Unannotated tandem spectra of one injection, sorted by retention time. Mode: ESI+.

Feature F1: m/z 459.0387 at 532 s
443.219 7
442.224 42
441.248 100
440.249 83
439.257 75
427.274 6
424.171 12
423.318 33
422.249 11
421.288 15
415.256 23
413.311 13
412.188 14
403.206 5
399.230 8
397.242 9
395.357 9
387.194 11
375.398 6
373.238 6
359.138 8
350.131 6
343.283 5
317.097 7
299.197 7
291.117 7
284.158 7
283.147 6
280.096 6
277.163 6
273.169 5
253.171 6
252.136 7
239.897 6
207.094 11
201.062 8

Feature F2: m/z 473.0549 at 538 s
456.203 100
455.238 47
454.221 78
453.295 5
438.212 34
437.204 9
436.192 18
429.286 4
428.253 5
427.238 4
426.163 7
420.169 5
418.226 5
414.219 5
396.161 4
384.250 6
378.102 6
344.190 4
336.147 10
335.114 20
334.244 7
320.083 3
318.081 6
301.125 3
299.220 4
283.287 4
281.147 4
264.141 4
263.123 3
255.194 6
254.086 13
252.086 3
250.071 6
239.277 3

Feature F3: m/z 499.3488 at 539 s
483.252 20
482.185 15
481.194 31
480.300 6
480.089 6
471.232 3
469.263 4
468.389 4
465.328 3
464.249 5
463.295 8
456.212 3
455.247 3
453.274 10
453.009 4
441.179 4
436.356 3
435.115 4
421.348 3
415.150 5
401.128 4
389.160 5
388.120 8
387.142 27
386.128 3
385.167 3
369.206 12
367.136 4
361.107 4
357.168 4
339.056 4
329.288 11
283.068 12
282.101 100
280.070 8
278.033 7

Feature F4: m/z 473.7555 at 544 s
457.239 25
456.207 49
455.262 67
454.238 100
444.230 3
439.189 3
438.243 14
437.235 11
436.219 24
429.319 7
428.197 7
427.269 4
426.277 10
415.258 5
414.246 3
413.240 5
412.219 6
411.318 6
410.215 3
409.245 4
408.209 6
386.215 4
344.195 3
335.114 9
289.116 4
285.172 10
267.165 5
172.038 5

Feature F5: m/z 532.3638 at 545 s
530.129 7
516.246 8
515.230 26
514.201 40
513.239 13
512.195 9
504.182 3
503.220 5
502.219 4
501.079 6
500.134 5
497.228 6
496.270 4
491.254 4
491.042 4
490.151 14
489.201 5
488.232 4
474.203 4
473.212 39
472.204 100
471.230 8
469.263 3
456.194 5
455.172 7
454.190 35
437.209 5
436.198 7
429.239 6
348.082 3
290.143 5

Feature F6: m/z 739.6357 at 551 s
737.365 4
723.327 8
722.346 45
721.372 100
720.341 15
719.373 30
705.398 4
704.404 11
703.413 18
701.352 5
679.200 3
636.330 5
635.380 11
634.312 4
607.310 5
606.302 10
440.237 5
439.360 17
323.089 4
304.997 3

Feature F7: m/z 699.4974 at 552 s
682.278 36
681.934 6
681.317 100
680.347 18
679.360 20
670.274 6
669.288 6
667.292 5
664.269 17
663.348 36
661.269 7
658.269 4
654.257 8
652.267 6
651.370 12
646.299 12
645.309 19
643.188 5
635.260 4
633.365 4
627.305 11
609.298 4
596.256 8
595.252 12
588.284 6
587.251 13
579.227 11
578.302 7
577.334 12
565.308 5
559.281 7
538.214 4
399.292 8
381.281 6
301.133 4
265.047 4

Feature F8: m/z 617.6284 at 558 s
601.278 11
600.284 43
599.314 100
539.223 14
538.223 34
515.265 16
514.278 45
460.234 3
459.236 12
398.146 11
357.219 4
356.173 6

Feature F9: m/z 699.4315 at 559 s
682.305 27
681.332 100
680.356 4
680.147 5
679.312 13
669.290 4
664.342 15
663.329 31
661.422 8
652.280 5
651.285 15
646.325 11
645.335 9
644.994 4
643.346 4
639.267 6
627.339 6
595.225 3
594.222 4
587.324 4
579.244 8
578.286 10
577.285 19
560.280 9
559.308 6
519.242 4
405.167 3
399.275 7
381.337 9
355.160 3
327.328 3
300.991 7
229.100 4

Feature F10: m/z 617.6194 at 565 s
602.169 21
601.202 85
600.288 48
599.274 100
598.265 22
589.117 4
583.203 5
571.075 9
553.231 7
539.185 6
538.255 25
530.088 6
529.113 12
515.275 15
514.276 39
507.136 9
506.184 27
489.191 22
488.215 51
483.251 3
480.071 5
470.170 6
459.225 7
401.176 7
399.063 4
398.170 6
390.197 5
382.134 3
356.193 3
201.089 4

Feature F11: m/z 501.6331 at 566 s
482.306 15
465.333 12
458.185 14
456.380 14
455.301 100
440.229 19
429.246 13
362.207 16
361.191 60
359.318 12
355.190 18
347.171 12
332.222 12
331.273 36
330.282 11
305.183 43
288.258 14
287.140 33
271.115 14
261.072 34
245.078 11
243.138 51
231.153 19
229.130 22
225.117 10
201.140 26
199.131 15
191.082 11
189.111 18
185.146 18
183.167 13
173.162 11
171.117 20
159.153 26
149.135 13
147.086 14

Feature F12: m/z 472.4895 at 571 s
456.171 8
455.212 35
454.206 100
444.192 6
436.199 6
430.170 4
428.246 6
427.208 6
426.245 12
414.194 4
412.190 5
408.246 4
310.146 5
291.139 3
289.094 3
279.127 3

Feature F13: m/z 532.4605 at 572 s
514.163 10
490.180 8
474.151 3
473.199 32
472.197 100
455.212 9
454.188 26
426.187 4

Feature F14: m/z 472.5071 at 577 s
456.195 24
455.156 30
454.191 100
453.243 3
444.249 6
438.288 3
437.180 4
436.196 7
429.211 4
428.282 6
427.261 5
426.235 10
414.152 4
413.173 3
412.145 4
408.244 3
382.150 4
310.124 4
289.149 3

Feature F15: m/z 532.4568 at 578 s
515.190 7
514.216 9
490.213 8
474.245 5
473.194 36
472.205 100
455.220 7
454.220 26
436.183 4

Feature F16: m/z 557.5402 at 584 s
540.374 35
539.381 95
538.273 42
523.310 3
522.422 38
521.420 100
504.432 7
503.412 12
487.385 7
473.384 3
459.342 4
447.327 4
445.396 3
437.332 5
433.390 6
423.370 7
416.349 3
415.374 12
409.258 5
401.326 5
395.375 4
387.296 6
369.330 6
355.326 3
281.231 5
279.214 6
277.239 3
265.240 5
257.220 3
211.104 3
199.169 4

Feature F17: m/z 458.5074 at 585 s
442.262 21
441.236 84
440.249 100
439.277 51
439.005 12
430.280 6
429.221 13
424.254 7
423.175 12
422.191 9
421.287 8
415.174 13
414.272 7
413.246 14
412.284 19
411.254 9
405.259 6
398.219 6
397.249 15
386.223 5
375.076 9
367.096 5
360.116 5
335.078 5
331.169 6
286.119 5
285.156 12
280.220 7
269.154 7
243.169 10
241.133 12
240.189 5
239.988 5
229.134 6
213.140 6
201.024 6

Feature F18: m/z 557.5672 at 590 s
541.458 4
541.302 13
540.291 32
539.307 100
538.236 97
533.334 6
523.305 4
522.371 23
521.367 71
513.152 14
511.133 5
509.286 5
504.506 4
503.436 9
497.350 6
496.158 7
487.326 4
483.124 3
471.295 10
454.243 7
451.365 4
438.252 4
437.373 4
411.131 5
398.202 10
395.282 5
353.226 11
349.300 3
342.211 4
333.187 4
306.022 4
304.327 5
286.272 4
279.220 4
265.249 4
183.050 4

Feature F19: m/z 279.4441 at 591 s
261.163 71
244.145 13
243.194 100
237.140 13
233.171 9
223.222 29
219.002 9
215.136 9
209.161 30
205.198 19
201.162 11
195.194 32
192.224 6
191.112 19
187.159 44
181.113 21
179.168 27
177.213 33
174.189 5
173.161 35
165.099 25
163.147 30
161.177 19
159.138 33
155.103 5
151.124 36
149.106 28
147.155 15
145.130 13
137.180 43
135.167 23
133.136 10
131.111 8
123.162 52
109.133 25
107.134 10

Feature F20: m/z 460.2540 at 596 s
443.257 33
442.235 100
425.214 13
424.247 41
414.189 5
372.162 3
368.182 3
256.034 6
252.092 4
251.193 6
227.204 3
172.109 5

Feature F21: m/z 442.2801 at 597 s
425.269 53
424.235 100
423.249 31
415.215 8
414.255 6
407.199 6
405.243 7
400.219 8
399.243 6
369.332 5
368.225 14
361.135 3
354.187 7
351.194 4
333.234 4
332.199 4
330.109 4
320.107 4
316.093 3
295.064 3
280.123 8
269.254 7
253.138 6
252.140 17
251.116 12
243.110 4
242.191 4
241.149 5
239.048 5
238.079 5
228.179 5
227.201 11
226.142 4
200.029 7
172.107 13
143.079 4

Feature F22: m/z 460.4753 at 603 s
444.245 30
443.252 45
442.256 100
441.270 36
426.212 9
425.220 11
424.253 40
423.299 9
415.211 4
401.307 6
399.277 9
398.351 8
397.249 6
374.215 16
373.191 4
372.163 4
370.101 3
349.181 6
347.124 4
332.172 3
289.162 3
271.150 3
269.191 5
266.208 3
256.070 6
254.057 4
253.204 3
252.137 4
251.029 3
241.205 4
229.228 4
227.103 5
172.053 9

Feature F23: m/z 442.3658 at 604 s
426.303 16
425.266 64
424.221 75
423.239 100
413.281 5
411.231 7
407.246 7
405.288 18
398.235 6
397.182 8
395.207 7
387.241 6
381.323 6
379.215 17
374.219 10
373.172 9
369.182 7
367.187 6
356.224 6
301.166 7
289.232 5
285.109 6
280.114 5
269.169 14
253.097 5
252.051 13
251.180 13
241.174 5
231.148 7
228.147 13
227.179 13
226.105 10
213.092 5
172.089 12
143.097 5
129.067 8

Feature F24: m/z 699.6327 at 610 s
682.347 33
681.327 100
679.379 4
664.361 23
663.360 51
652.349 5
651.298 9
646.346 8
645.294 16
633.360 3
628.359 5
627.271 4
596.385 4
595.358 18
579.236 6
578.366 10
577.314 22
563.213 5
560.279 4
559.346 9
543.259 5
525.293 3
439.225 3
399.314 7
301.201 5

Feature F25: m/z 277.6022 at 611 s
259.187 30
241.187 27
235.200 16
231.173 19
221.915 5
221.137 12
219.910 7
217.264 8
213.098 8
207.073 8
204.906 19
204.224 5
195.119 4
189.074 5
185.050 5
180.134 5
179.150 15
177.136 9
175.124 10
173.139 10
171.061 8
165.134 17
163.141 13
161.112 12
159.135 6
153.112 8
151.056 5
149.030 100
147.131 11
145.177 5
135.102 24
131.073 6
123.135 8
121.096 16
117.051 5
107.098 11

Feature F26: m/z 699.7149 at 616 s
682.340 39
681.377 100
680.262 5
669.243 3
664.352 22
663.354 44
652.376 5
651.348 14
646.310 6
645.358 25
628.329 3
627.396 7
596.313 8
595.325 24
579.227 8
578.301 10
577.345 22
565.322 5
559.410 4
527.300 4
399.296 7
381.271 4
301.126 10

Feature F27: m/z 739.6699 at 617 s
723.376 14
722.326 44
721.376 100
705.443 5
704.377 8
703.370 15
636.296 5
635.302 12
441.388 3
439.293 8

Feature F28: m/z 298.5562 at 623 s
282.271 35
280.178 100
279.330 62
279.039 92
278.047 28
277.084 55
270.239 12
268.237 64
261.240 44
250.147 22
247.928 31
218.111 20
175.021 34
169.083 11

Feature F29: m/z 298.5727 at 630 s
281.169 7
280.096 17
279.782 4
279.241 100
261.961 4
261.177 6
233.209 8
230.084 12
199.053 12
198.022 7
189.084 11
187.184 5
186.959 5
181.103 13
173.022 6
167.022 3
163.102 3

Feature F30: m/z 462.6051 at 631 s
446.271 7
445.289 28
444.258 100
427.279 15
426.300 40
375.207 8
374.193 26
370.167 4
356.241 4
253.183 3

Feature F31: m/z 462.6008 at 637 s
446.222 5
445.244 22
444.256 100
443.307 11
427.271 14
426.242 35
416.244 4
402.216 3
401.224 4
384.273 4
375.252 8
374.207 22
338.117 3
337.121 16
336.202 5
299.075 4
298.045 10
271.165 4
253.206 3
199.079 3

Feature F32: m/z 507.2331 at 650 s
496.788 6
491.309 67
490.225 15
489.247 29
488.851 7
488.335 10
488.178 34
487.341 19
473.804 6
471.210 9
469.232 9
466.139 8
462.144 6
461.478 6
460.142 7
458.009 8
453.264 7
451.233 6
444.297 6
443.260 9
435.233 11
421.204 41
407.302 6
382.208 17
381.168 100
349.100 27
299.105 14
279.184 7
268.297 8
243.075 26
215.179 6
199.156 7
194.990 10
182.116 6
171.049 16
155.062 11

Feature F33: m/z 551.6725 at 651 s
544.060 11
540.663 9
535.588 8
535.278 28
534.269 25
533.255 37
532.276 27
526.541 8
519.032 8
517.223 12
516.289 12
515.341 11
507.178 12
505.180 9
493.002 14
492.213 8
491.122 18
490.171 11
489.206 12
467.141 10
466.235 15
465.263 52
464.312 8
463.203 8
455.396 9
451.242 9
426.201 18
425.199 100
410.115 13
405.302 8
393.293 9
371.252 12
331.130 31
303.094 10
287.243 23
271.127 17

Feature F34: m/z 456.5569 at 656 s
440.267 11
439.191 29
438.216 100
428.280 8
421.172 4
420.190 8
414.237 6
413.232 3
410.196 9
396.253 5
384.194 4
374.137 5
336.106 4
335.160 12
334.134 5
332.135 3
330.134 3
294.202 6
291.137 3
283.101 9
265.201 4
256.253 4
255.192 3
254.130 8
237.125 3

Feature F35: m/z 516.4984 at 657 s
499.289 5
498.190 20
475.121 3
474.216 23
458.311 4
457.199 30
456.210 100
439.224 16
438.191 49
420.231 5
410.176 3
368.112 3
283.184 8

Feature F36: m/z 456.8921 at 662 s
440.212 100
439.223 13
438.232 18
422.241 12
416.246 5
413.204 3
412.251 11
400.277 4
398.262 4
397.229 3
381.130 4
364.194 28
358.219 7
346.120 3
335.151 4
320.177 3
318.205 3
306.171 3
285.171 7
267.204 4
254.179 6
240.094 4
225.162 5

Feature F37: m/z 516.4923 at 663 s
500.358 4
500.153 3
499.286 20
498.234 19
497.261 10
496.245 6
488.126 4
485.201 4
481.252 4
475.198 7
474.246 21
473.232 4
472.160 5
471.311 3
458.215 3
457.213 32
456.206 100
455.315 5
439.254 16
438.213 43
433.265 4
428.239 5
420.181 5
360.228 3
345.131 4
344.096 4
343.124 7
332.155 6
283.190 5
255.156 5
238.106 3

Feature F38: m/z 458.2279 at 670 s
442.309 9
441.215 43
440.225 100
439.248 28
438.218 14
423.237 6
422.229 8
421.269 6
416.238 5
415.276 4
413.276 7
412.229 14
411.236 5
410.194 4
398.101 4
376.206 4
365.183 4
364.150 35
340.350 4
339.366 9
338.115 4
335.143 4
331.103 5
321.166 6
313.115 5
285.157 16
283.085 5
269.100 6
267.127 7
254.197 6
252.141 4
241.063 4
240.105 8
215.220 5
201.099 5
173.082 4

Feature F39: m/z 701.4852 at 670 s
697.386 4
684.323 27
683.358 100
682.330 7
681.365 9
666.368 19
665.369 54
663.310 4
654.336 10
653.372 35
648.264 17
647.361 43
635.351 6
630.378 10
629.328 22
617.346 5
611.346 5
597.320 9
595.246 7
580.316 17
579.331 31
577.315 4
562.360 10
561.339 27
550.265 5
549.296 6
543.309 4
449.257 5
402.344 6
401.347 34
397.238 4
383.288 12
365.332 8
301.116 16
265.144 8
247.066 5

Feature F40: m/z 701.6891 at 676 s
684.341 35
683.352 100
682.254 4
681.410 6
671.313 4
666.354 18
665.363 55
654.376 17
653.342 34
648.389 18
647.362 35
635.307 5
630.383 9
629.350 19
617.298 4
611.240 3
599.343 3
597.306 7
587.360 5
580.324 13
579.373 35
562.378 7
561.334 25
549.333 7
449.209 4
402.365 6
401.308 37
384.332 6
383.291 11
371.127 4
365.355 8
302.078 4
301.099 19
265.057 6
229.072 5
197.128 6

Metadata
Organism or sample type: Fungi
Mass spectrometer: amaZon X
Preparation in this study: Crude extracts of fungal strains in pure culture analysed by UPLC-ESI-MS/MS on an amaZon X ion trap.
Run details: material: crude extract of pure fungal culture; setting: root endosphere isolate; method: UPLC-ESI-MS/MS, amaZon X
Title: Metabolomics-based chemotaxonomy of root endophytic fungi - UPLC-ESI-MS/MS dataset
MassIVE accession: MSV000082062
